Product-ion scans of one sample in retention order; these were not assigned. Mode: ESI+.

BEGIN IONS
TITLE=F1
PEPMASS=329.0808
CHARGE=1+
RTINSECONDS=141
84.9599 4
283.0751 4
301.0855 100
319.0965 45
324.1032 4
329.0804 11
END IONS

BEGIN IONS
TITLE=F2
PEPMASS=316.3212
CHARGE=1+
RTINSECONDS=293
85.1013 4
88.0758 11
102.0917 1
106.0863 24
298.3116 1
316.3210 100
END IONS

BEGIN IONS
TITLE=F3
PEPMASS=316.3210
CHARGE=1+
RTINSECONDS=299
85.1013 2
88.0758 12
106.0863 25
298.3098 1
316.3209 100
END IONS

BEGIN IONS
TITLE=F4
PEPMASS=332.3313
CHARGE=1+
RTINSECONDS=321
91.0544 36
240.2690 22
332.3315 100
END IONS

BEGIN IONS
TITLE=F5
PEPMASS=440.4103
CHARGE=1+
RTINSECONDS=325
81.0700 3
84.0810 3
85.0650 5
102.0915 17
123.1167 3
283.2631 55
300.2889 12
340.3214 73
440.4103 100
END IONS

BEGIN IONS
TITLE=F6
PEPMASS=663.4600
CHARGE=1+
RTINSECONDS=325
85.0928 3
301.7262 3
327.0784 33
383.1423 40
416.6953 3
439.2041 58
495.2662 100
537.4935 4
539.8408 3
551.3298 54
607.3956 35
663.4630 49
END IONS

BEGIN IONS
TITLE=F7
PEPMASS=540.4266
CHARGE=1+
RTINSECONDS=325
81.0701 12
84.0809 5
95.0856 3
102.0915 26
123.1169 29
283.2631 53
300.2891 2
340.3216 100
366.3372 4
540.4265 53
END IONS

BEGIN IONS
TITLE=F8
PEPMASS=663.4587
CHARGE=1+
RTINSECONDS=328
317.0568 2
327.0786 23
383.1416 34
439.2036 61
495.2668 100
551.3287 57
607.3917 30
636.0355 2
663.4677 71
END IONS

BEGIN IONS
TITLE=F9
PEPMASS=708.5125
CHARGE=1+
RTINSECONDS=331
82.0302 3
135.0170 3
156.9185 3
327.0811 8
383.1400 33
399.3595 3
400.4735 4
439.2042 55
495.2668 100
551.3310 49
607.3937 48
663.4525 26
708.5037 31
END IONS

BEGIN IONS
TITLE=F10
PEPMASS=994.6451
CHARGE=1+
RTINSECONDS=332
84.0447 17
86.0966 100
102.0551 5
130.0501 5
170.1177 3
198.1853 7
199.1808 28
201.1240 14
227.1758 24
229.1201 10
245.1853 3
300.2189 5
310.2005 18
324.1762 4
328.2130 18
423.2885 5
441.2966 5
444.4323 3
477.5026 3
509.2621 4
554.3716 4
685.4483 14
END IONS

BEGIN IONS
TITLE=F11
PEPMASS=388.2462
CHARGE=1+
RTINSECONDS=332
83.9715 1
166.1246 2
176.1077 6
184.8894 2
194.1187 14
212.1283 3
216.1006 2
276.1205 13
354.7775 2
369.0486 2
372.3052 1
385.8968 1
388.2469 100
END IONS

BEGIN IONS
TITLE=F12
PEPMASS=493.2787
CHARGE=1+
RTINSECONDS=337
121.0647 9
137.0599 19
147.0444 3
165.0545 20
183.0656 42
239.1285 10
268.1904 3
321.1319 4
376.1870 12
433.2557 23
493.2773 100
END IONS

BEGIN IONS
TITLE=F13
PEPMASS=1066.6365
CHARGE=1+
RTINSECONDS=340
94.0359 3
127.9176 3
144.1262 3
176.0666 4
182.9679 3
240.0693 3
286.1140 13
289.1493 16
339.6851 3
365.2527 5
369.1407 15
453.2478 3
476.2856 4
498.2639 4
684.4625 5
724.4565 16
1030.6276 4
1048.6226 12
1066.6390 100
END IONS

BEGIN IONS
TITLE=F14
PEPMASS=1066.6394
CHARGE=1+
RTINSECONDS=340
91.9308 6
126.1169 4
174.9514 4
214.2350 4
228.7686 4
286.1147 9
289.1510 22
365.2535 15
369.1413 15
555.4178 5
724.4520 6
729.4128 6
947.7041 5
1048.6207 7
1066.6401 100
END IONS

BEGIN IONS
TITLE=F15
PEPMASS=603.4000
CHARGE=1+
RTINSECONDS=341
115.0130 4
223.1449 22
228.1379 7
229.1427 6
246.1496 8
247.1543 7
250.1393 5
269.1502 22
274.1443 8
275.1466 6
279.2064 7
292.1542 18
293.1566 30
325.2122 39
335.2724 5
409.2682 15
437.3372 6
483.3284 9
491.2712 7
521.3942 35
543.3792 100
572.8817 5
END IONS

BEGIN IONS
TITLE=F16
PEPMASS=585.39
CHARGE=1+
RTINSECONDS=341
89.0596 4
171.0651 14
205.1701 6
227.1287 4
317.1855 15
335.1961 17
361.2371 4
388.2475 4
421.2564 100
585.3898 53
END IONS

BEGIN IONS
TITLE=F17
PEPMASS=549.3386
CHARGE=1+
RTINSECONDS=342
95.0799 1
161.0600 1
179.0697 1
225.0754 6
245.0577 1
251.1819 1
265.0678 3
377.1938 16
405.9498 1
409.7713 1
437.2148 11
489.3195 16
549.3405 100
END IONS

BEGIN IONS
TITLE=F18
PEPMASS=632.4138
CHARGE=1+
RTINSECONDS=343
167.7989 2
239.2055 3
348.1420 3
460.2688 15
501.5833 3
520.2880 5
572.3936 15
585.7473 3
632.4136 100
END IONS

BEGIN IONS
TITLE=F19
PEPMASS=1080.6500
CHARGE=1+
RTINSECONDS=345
84.0716 3
173.0291 4
176.0662 6
191.2004 4
286.1141 15
289.1498 32
362.0056 4
363.7091 4
365.2528 21
369.1401 22
382.1262 4
387.2308 4
698.4822 6
738.4709 16
855.4183 4
1062.6355 16
1080.6547 100
END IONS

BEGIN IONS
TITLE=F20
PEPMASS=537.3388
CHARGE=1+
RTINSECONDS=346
108.1291 4
195.0651 6
213.0759 18
282.2793 40
299.3010 5
477.3133 8
480.4355 5
537.3382 100
END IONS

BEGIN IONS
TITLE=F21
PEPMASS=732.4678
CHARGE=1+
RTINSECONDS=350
184.7953 6
197.2070 6
222.0667 6
237.0860 5
238.0884 7
306.1692 26
560.3277 10
619.5007 8
672.4449 29
714.4619 7
732.4693 100
END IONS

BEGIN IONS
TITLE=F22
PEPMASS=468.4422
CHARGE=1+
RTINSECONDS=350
81.0699 3
102.0914 16
311.2943 50
319.7617 3
328.3206 5
337.7801 3
368.3529 83
427.2617 3
468.4423 100
END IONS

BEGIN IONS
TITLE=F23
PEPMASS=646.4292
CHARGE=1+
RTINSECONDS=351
133.0651 1
188.1442 1
189.1275 3
190.1584 2
207.1381 4
216.1387 11
217.1241 1
218.1548 1
234.1491 14
235.1335 2
244.1329 5
262.1435 8
280.1541 17
298.1650 2
302.1372 3
362.1596 4
414.2643 6
474.2838 12
526.3846 5
534.3052 4
586.4069 17
646.4297 100
END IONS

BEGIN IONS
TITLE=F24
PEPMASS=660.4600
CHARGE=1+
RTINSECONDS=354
223.1438 4
224.1485 4
269.1489 17
270.1540 5
333.1426 5
334.1271 3
417.2734 4
466.3371 4
600.4481 24
660.4612 100
END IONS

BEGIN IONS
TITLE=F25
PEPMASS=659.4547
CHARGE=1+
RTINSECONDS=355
139.1232 8
223.1441 24
241.1557 3
246.1490 3
252.1235 2
269.1493 33
292.1548 6
293.1577 3
333.1434 10
334.1258 6
335.2708 3
353.2086 8
357.2536 3
381.2760 8
417.2727 3
443.3252 8
465.3339 8
487.3109 7
547.3285 3
577.4595 9
599.4383 31
659.4539 100
END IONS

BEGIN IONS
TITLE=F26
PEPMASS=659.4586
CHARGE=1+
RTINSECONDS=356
154.9296 4
216.0894 4
223.1442 28
269.1500 31
353.2078 16
374.0175 5
381.2766 13
429.7316 4
465.3355 16
487.3145 5
542.4921 4
599.4404 62
629.6613 5
659.4578 100
END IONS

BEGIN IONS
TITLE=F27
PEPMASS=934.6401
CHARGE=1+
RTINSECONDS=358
83.0492 9
89.9518 7
107.0491 11
129.0687 6
149.0600 9
163.1118 35
219.1751 39
310.1119 6
358.3427 6
415.1749 100
439.7463 9
471.2376 73
527.3004 68
563.2237 24
581.2401 27
619.2859 10
637.2958 9
675.3463 12
731.4221 11
END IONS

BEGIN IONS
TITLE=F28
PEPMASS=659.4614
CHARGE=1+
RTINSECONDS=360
125.1563 2
205.1331 2
223.1442 18
269.1495 8
333.1433 11
334.1263 2
351.2667 2
353.2064 2
381.2747 3
465.3358 3
487.3116 3
547.3359 4
599.4389 18
659.4612 100
END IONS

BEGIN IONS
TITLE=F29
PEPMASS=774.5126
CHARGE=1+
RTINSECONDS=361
242.1544 5
260.1648 5
270.1494 6
288.1602 7
306.1685 7
316.1542 3
334.1650 11
542.3488 5
602.3693 3
622.5002 3
714.4828 10
774.5129 100
END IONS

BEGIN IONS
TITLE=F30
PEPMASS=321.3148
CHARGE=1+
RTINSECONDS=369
79.0544 3
81.0701 27
83.0857 33
85.1013 5
93.0700 6
95.0856 32
97.1013 30
107.0856 5
109.1013 22
111.0805 3
111.1169 14
121.1013 12
123.1169 12
125.1325 4
135.1169 15
137.1326 6
149.1328 8
151.1485 3
163.1482 5
177.1640 3
303.3043 27
321.3152 100
END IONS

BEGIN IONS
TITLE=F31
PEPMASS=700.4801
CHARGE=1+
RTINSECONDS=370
160.0600 2
201.1283 2
228.1391 8
246.1491 7
256.1334 11
274.1443 4
302.1363 6
320.1498 8
416.2027 6
445.2547 2
528.3293 10
588.3525 3
640.4554 17
700.4764 100
END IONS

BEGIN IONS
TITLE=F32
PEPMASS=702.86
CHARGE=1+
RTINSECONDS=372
77.9129 2
90.9766 31
93.9357 3
158.9643 48
226.9521 100
295.3569 3
344.7009 3
362.9271 18
617.2365 4
END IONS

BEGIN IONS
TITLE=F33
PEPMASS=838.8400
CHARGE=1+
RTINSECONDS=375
90.9768 21
158.9643 44
226.9518 100
233.7445 3
258.1391 3
362.9267 22
390.3480 3
430.9146 28
794.5459 3
END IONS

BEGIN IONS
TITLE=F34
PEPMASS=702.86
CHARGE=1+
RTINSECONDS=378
90.9768 31
94.8555 2
135.8920 2
158.9644 47
226.9518 100
317.7990 2
362.9261 21
430.9136 4
END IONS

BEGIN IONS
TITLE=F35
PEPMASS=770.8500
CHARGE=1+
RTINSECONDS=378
90.9768 52
158.9643 63
226.9520 100
294.9369 3
327.0951 3
362.9267 21
430.9163 4
532.2233 3
644.0399 4
END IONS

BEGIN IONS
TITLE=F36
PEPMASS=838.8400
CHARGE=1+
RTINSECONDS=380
90.0554 2
90.0618 2
90.9765 19
158.9642 41
226.9516 100
294.9394 3
362.9275 35
430.9131 28
456.3642 3
545.7203 3
END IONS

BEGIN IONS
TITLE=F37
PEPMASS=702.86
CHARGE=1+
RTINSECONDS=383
90.9768 40
158.9644 56
226.9518 100
228.8226 3
294.9388 6
321.2563 3
324.9959 2
362.9245 20
364.3092 2
405.0154 2
533.5684 3
END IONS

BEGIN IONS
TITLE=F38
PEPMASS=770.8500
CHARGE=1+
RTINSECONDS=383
90.9767 29
158.9643 45
226.9517 100
294.9402 3
362.9266 25
430.9128 9
694.6579 2
732.5062 3
END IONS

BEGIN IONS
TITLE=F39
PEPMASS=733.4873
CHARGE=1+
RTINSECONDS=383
78.1031 2
80.1014 2
165.0343 3
189.0909 5
207.1012 13
233.0810 10
235.0965 12
251.0912 4
261.0765 4
276.8975 3
279.0874 20
297.0969 17
319.3390 3
382.8434 3
561.3376 12
621.3587 4
673.4610 15
733.4854 100
END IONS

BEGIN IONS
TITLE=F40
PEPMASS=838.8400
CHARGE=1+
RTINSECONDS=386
90.9767 35
158.9643 51
226.9519 100
235.2194 2
294.9413 3
362.9273 26
372.3837 2
430.9154 15
461.7719 2
END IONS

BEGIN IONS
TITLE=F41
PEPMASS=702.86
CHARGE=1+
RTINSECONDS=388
90.9767 35
158.9642 43
226.9519 100
294.9395 2
362.9277 19
430.9127 2
END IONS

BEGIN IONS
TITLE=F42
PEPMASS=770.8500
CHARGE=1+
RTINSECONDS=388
90.9767 31
158.9643 48
226.9519 100
294.9388 3
362.9262 24
430.9139 10
712.7773 2
END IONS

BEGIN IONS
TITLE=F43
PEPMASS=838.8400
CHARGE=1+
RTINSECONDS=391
90.9768 26
158.9645 45
205.8722 2
226.9520 100
294.9388 5
362.9259 28
430.9150 23
END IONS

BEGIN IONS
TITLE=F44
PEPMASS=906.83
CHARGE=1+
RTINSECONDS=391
90.9768 31
123.0723 3
158.9644 52
172.1376 3
226.9519 100
362.9276 24
430.9149 17
447.0621 3
498.8985 3
673.2919 3
705.8445 3
END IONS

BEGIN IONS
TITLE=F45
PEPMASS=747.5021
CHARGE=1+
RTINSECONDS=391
161.0956 6
177.0909 5
187.0759 8
189.0913 13
205.0862 41
223.0963 7
233.0821 18
251.0916 69
269.1020 27
291.3543 4
463.2285 5
564.4453 4
575.3514 6
655.1387 4
687.4756 15
747.5032 100
END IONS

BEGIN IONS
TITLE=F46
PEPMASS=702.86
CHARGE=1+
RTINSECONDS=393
90.9767 36
158.9641 52
226.9518 100
294.9394 3
300.3016 2
362.9254 20
430.9158 4
END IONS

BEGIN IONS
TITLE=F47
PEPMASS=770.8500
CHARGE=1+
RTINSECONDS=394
90.9767 35
158.9642 48
226.9517 100
294.9398 3
362.9274 18
430.9142 10
END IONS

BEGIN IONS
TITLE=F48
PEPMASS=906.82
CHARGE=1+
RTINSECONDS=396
90.9768 27
158.9642 46
216.1997 3
216.2206 3
226.9519 100
362.9258 21
408.4292 3
430.9152 19
581.9411 3
760.6599 3
861.3399 3
END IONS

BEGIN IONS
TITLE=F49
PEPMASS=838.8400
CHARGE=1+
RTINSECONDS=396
90.9767 24
158.9641 39
226.9517 100
294.9398 2
362.9282 23
430.9142 22
498.8945 2
END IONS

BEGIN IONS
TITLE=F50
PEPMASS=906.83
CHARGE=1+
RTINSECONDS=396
90.9767 29
96.8961 2
157.1007 2
158.9643 44
226.9516 100
362.9265 25
430.9149 17
END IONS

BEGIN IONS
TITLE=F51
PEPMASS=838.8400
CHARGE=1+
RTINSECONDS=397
90.9767 29
158.9643 51
206.2648 2
226.9518 100
263.9335 2
294.9391 3
362.9265 21
430.9140 20
712.0411 3
END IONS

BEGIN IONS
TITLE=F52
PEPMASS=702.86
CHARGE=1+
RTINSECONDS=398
90.9767 43
158.9643 54
226.9519 100
294.9380 3
362.9263 16
END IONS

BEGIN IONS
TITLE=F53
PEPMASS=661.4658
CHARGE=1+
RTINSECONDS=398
179.0706 3
197.0809 8
207.0657 9
225.0759 16
331.9730 2
359.2597 2
377.1906 3
430.9594 2
437.2153 3
545.9133 2
549.3411 13
601.4418 3
614.6707 2
661.4648 100
END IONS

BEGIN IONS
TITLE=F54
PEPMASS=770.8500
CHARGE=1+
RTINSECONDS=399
90.9767 35
158.9642 49
226.9516 100
362.9265 18
430.9136 12
END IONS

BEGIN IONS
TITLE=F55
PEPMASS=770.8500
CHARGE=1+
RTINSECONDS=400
90.9767 40
158.9643 44
226.9517 100
362.9265 19
430.9128 10
714.3991 3
END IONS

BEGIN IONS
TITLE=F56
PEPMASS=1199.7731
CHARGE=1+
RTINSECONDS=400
203.1429 11
219.1747 100
921.5931 6
1199.7751 63
END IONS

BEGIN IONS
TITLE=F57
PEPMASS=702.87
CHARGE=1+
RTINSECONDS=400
90.9764 30
97.9360 2
112.8982 2
158.9644 55
226.9520 100
294.9382 3
305.3078 3
362.9265 20
430.9124 4
END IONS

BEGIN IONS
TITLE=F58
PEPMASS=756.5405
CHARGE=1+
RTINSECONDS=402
87.8981 1
138.1493 1
173.0604 3
228.1387 5
229.1229 2
246.1495 3
256.1333 11
274.1440 8
292.1551 2
302.1386 7
320.1498 16
472.2654 9
501.3148 2
526.3192 2
584.3922 10
617.5933 1
644.4089 5
696.5200 13
756.5392 100
END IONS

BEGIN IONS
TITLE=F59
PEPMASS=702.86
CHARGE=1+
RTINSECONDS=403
90.9767 29
106.1343 2
146.8896 2
158.9643 44
226.9521 100
294.9379 5
362.9273 24
430.9105 2
END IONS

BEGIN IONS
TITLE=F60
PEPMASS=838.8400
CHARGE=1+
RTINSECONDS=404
90.9767 20
158.9642 41
178.1098 2
226.9519 100
226.9740 4
296.2937 2
362.9258 25
430.9151 21
END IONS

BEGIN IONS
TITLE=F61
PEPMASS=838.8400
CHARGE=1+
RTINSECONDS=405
90.9767 29
158.9642 49
226.9518 100
294.9389 7
362.9264 23
430.9144 19
498.9060 2
END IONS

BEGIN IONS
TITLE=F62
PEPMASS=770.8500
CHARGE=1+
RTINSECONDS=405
90.9767 29
158.9642 51
226.9519 100
362.9268 25
406.9332 3
430.9158 9
437.2722 2
562.5663 2
END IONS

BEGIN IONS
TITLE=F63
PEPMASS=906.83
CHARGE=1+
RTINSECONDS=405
90.9770 23
158.9641 47
226.9517 100
294.9400 3
337.3226 3
346.7529 3
362.9279 25
430.9134 20
648.7178 4
END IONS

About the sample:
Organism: Bacillus subtilis
Instrument: Q Exactive
Preparation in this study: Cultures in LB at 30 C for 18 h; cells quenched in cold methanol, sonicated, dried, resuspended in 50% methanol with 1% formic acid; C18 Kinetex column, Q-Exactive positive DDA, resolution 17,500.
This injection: material: cell-free supernatant; medium: LB
Study: Bacilus subtilis fungus interaction II
